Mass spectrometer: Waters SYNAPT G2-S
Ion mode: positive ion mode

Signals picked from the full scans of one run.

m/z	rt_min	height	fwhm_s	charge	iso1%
839.633	16.89	7.5e2	120	-	-
711.206	16.89	5.9e2	37	-	-
762.216	16.97	7.9e3	226	1	28
817.656	16.97	2.3e3	57	-	-
764.538	16.97	1.1e3	69	-	-
556.440	16.97	1.0e3	118	-	-
552.632	16.97	1.0e3	135	-	-
441.319	16.97	8.8e2	127	-	-
793.703	16.97	8.5e2	90	-	-
465.342	16.97	7.4e2	167	-	-
792.671	16.97	7.4e2	111	-	-
195.111	16.97	5.3e2	61	-	-
365.277	16.97	5.2e2	135	-	-
437.314	16.97	4.9e2	37	-	-
445.263	16.97	4.8e2	37	-	-
357.010	16.97	4.5e2	57	-	-
748.541	16.97	3.9e2	44	-	-
613.180	17.03	4.0e3	251	-	-
763.215	17.03	3.0e3	172	-	-
845.706	17.03	1.2e3	20	-	-
537.491	17.03	6.3e2	34	-	-
250.181	17.03	6.1e2	57	-	-
298.347	17.03	6.1e2	57	-	-
239.175	17.03	4.2e2	42	-	-
374.339	17.03	4.0e2	20	-	-
521.137	17.03	3.8e2	29	-	-
371.226	17.11	1.7e3	250	-	-
786.605	17.11	1.4e3	36	-	-
415.252	17.11	1.3e3	49	-	-
565.518	17.11	6.7e2	29	-	-
590.420	17.11	5.3e2	29	-	-
768.706	17.11	5.2e2	86	-	-
325.213	17.11	5.1e2	50	-	-
746.560	17.11	5.0e2	36	-	-
537.163	17.17	3.3e3	230	-	-
607.387	17.17	9.0e2	185	-	-
326.961	17.17	8.9e2	37	-	-
523.597	17.17	7.2e2	140	-	-
669.616	17.17	6.3e2	111	-	-
841.635	17.17	5.9e2	62	-	-
